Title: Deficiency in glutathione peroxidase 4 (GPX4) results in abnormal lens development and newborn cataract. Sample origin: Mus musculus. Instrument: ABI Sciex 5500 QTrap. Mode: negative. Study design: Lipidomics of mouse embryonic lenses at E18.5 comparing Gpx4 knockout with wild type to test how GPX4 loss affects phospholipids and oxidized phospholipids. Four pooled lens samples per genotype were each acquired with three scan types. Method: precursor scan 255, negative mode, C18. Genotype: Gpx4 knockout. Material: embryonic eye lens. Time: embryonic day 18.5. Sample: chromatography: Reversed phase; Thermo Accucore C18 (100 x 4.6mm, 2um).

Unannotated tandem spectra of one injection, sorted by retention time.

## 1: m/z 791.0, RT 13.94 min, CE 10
255.2 60
456.9 14
467.0 21
474.2 26
483.0 13
492.3 100
493.3 40
506.9 16
512.0 15
518.9 14
607.0 19
650.9 20
730.4 71
731.4 31

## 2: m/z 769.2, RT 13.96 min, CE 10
255.3 15
321.1 16
461.1 15
478.9 15
524.9 22
531.2 15
543.0 16
544.9 16
573.0 18
648.9 16
719.4 22
748.9 17
768.9 24
769.5 100

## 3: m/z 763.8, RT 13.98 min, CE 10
255.2 23
256.2 19
439.9 17
446.2 16
464.2 56
465.3 33
467.2 18
492.2 27
659.9 18
684.0 20
703.4 100
703.9 29
717.5 71
763.9 57

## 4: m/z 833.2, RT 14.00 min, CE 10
255.3 5
281.2 31
282.2 13
283.3 13
284.2 9
309.3 76
310.3 28
508.2 18
509.3 20
582.9 5
588.9 8
632.9 8
772.4 6
773.5 100

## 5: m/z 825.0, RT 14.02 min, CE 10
359.0 76
375.0 57
382.9 43
425.9 57
436.9 86
501.1 81
545.0 38
552.9 57
561.0 86
602.9 57
620.9 71
640.9 100
681.0 43
825.0 71

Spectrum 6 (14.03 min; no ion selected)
701.2 6
718.6 45
731.1 9
745.2 20
764.5 5
778.9 100
791.0 16
805.3 69
833.0 4

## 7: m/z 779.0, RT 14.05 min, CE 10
255.2 100
256.3 17
331.3 6
480.2 56
481.3 26
545.0 4
570.8 5
578.8 6
718.4 45
719.4 59

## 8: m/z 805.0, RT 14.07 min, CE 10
224.1 10
255.2 100
281.2 67
345.2 10
435.0 14
462.9 13
480.2 41
506.2 35
507.2 11
640.9 8
660.8 8
725.0 10
744.4 91
745.4 87

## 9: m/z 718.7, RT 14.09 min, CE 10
255.3 100
396.9 18
415.0 10
426.9 12
449.1 7
463.0 15
480.9 7
514.9 22
555.0 7
579.0 6
590.9 11
699.0 12
718.4 5
718.9 10

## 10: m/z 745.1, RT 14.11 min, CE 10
255.2 47
256.2 38
281.3 100
438.9 50
454.9 38
495.0 47
498.9 45
500.9 53
560.9 43
664.9 49
684.9 56
724.9 79
744.9 92
745.4 52

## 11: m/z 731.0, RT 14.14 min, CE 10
255.3 30
385.0 24
467.0 39
487.0 23
492.3 33
526.9 33
544.9 27
546.8 29
566.9 25
627.0 23
670.9 27
690.9 24
710.9 62
730.9 100

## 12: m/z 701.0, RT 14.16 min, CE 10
281.2 61
390.9 37
397.0 35
436.2 54
448.9 34
477.0 54
496.9 67
516.9 49
576.9 35
580.9 47
600.9 51
660.9 46
680.9 63
700.9 100

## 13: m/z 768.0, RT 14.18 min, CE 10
255.3 46
305.3 100
408.9 39
422.9 37
480.2 41
504.0 51
544.1 41
601.9 37
607.9 40
627.9 34
661.9 43
718.4 67
747.8 73
767.9 71

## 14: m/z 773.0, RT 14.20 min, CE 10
281.2 100
281.9 32
309.3 83
310.4 33
448.9 48
462.9 32
508.3 32
509.0 30
548.9 46
627.0 36
672.9 49
692.9 52
752.8 55
772.9 78

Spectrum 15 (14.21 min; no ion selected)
690.1 4
701.1 8
718.7 37
730.9 5
745.3 21
766.8 12
778.9 100
791.0 21
805.3 86
833.0 4

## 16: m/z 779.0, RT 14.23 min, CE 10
255.2 100
255.6 12
256.2 22
331.1 6
374.9 10
383.1 12
438.9 13
480.2 29
481.2 10
554.9 6
718.4 32
718.6 8
718.9 9
719.3 29

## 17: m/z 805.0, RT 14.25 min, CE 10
255.2 63
281.2 57
282.2 30
376.9 10
431.0 8
480.3 18
480.6 10
481.2 14
507.4 7
560.9 9
725.0 10
744.4 100
745.4 63
804.8 32

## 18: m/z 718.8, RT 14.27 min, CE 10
255.2 100
400.0 19
405.0 23
428.9 18
462.9 11
480.2 15
532.9 11
534.9 12
555.0 11
571.0 13
598.9 20
639.0 18
698.8 19
718.9 52

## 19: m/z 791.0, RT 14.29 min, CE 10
255.2 47
256.3 5
299.1 6
403.2 20
466.3 8
474.3 20
475.3 6
492.3 100
493.3 38
586.9 4
606.9 6
730.4 53
731.0 4
731.5 29

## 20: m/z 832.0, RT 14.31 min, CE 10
281.3 44
282.2 9
283.2 6
309.3 64
402.0 5
490.3 7
508.3 49
771.5 54
772.4 100

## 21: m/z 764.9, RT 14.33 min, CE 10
255.2 59
319.0 22
415.1 12
416.9 12
451.0 12
460.9 18
466.3 100
540.9 18
560.9 12
578.8 13
585.0 26
704.5 65
724.8 24
765.0 49

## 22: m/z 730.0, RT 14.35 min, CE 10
255.2 41
403.3 45
456.0 24
481.1 18
492.2 100
503.9 17
505.9 31
546.0 41
566.0 17
569.9 20
630.0 31
649.9 28
709.9 19
729.9 53

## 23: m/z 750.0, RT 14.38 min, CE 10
227.3 33
255.2 26
303.9 29
418.1 33
436.1 26
502.0 25
506.0 26
525.9 36
565.9 24
669.9 47
689.9 57
690.4 57
730.0 60
749.9 100

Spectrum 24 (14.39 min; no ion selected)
702.4 7
718.7 40
730.8 11
745.2 36
764.8 9
769.1 4
778.9 100
791.0 30
805.7 98

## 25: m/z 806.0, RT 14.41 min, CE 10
255.2 79
256.2 21
281.2 40
282.2 30
283.3 23
416.0 10
480.3 11
481.2 26
506.0 19
507.3 11
508.2 44
522.8 9
745.5 61
746.4 100

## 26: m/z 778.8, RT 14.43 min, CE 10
255.2 100
434.9 15
454.9 5
462.1 9
480.2 54
718.4 79
718.9 6
719.4 23
778.8 7

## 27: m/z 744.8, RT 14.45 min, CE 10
255.2 68
255.9 27
281.3 100
283.4 7
372.9 27
415.0 16
454.8 11
480.2 7
506.3 32
513.0 7
524.9 21
540.8 48
604.9 11
744.6 11

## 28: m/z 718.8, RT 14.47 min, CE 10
255.2 100
298.9 11
341.1 20
363.0 14
455.0 15
480.2 16
492.9 15
534.9 12
554.9 21
578.9 15
614.9 12
678.8 18
699.0 28
718.4 37

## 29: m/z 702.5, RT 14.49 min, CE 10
255.2 69
317.0 43
352.1 43
416.9 37
431.0 51
438.2 43
446.2 74
464.4 100
478.9 63
518.8 43
603.0 46
662.8 49
682.0 46
702.5 49

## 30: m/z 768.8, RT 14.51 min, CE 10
255.3 80
355.0 42
480.2 84
494.9 38
515.0 80
564.9 53
567.1 56
628.9 42
644.9 42
648.9 44
718.4 58
728.9 47
748.9 60
768.9 100
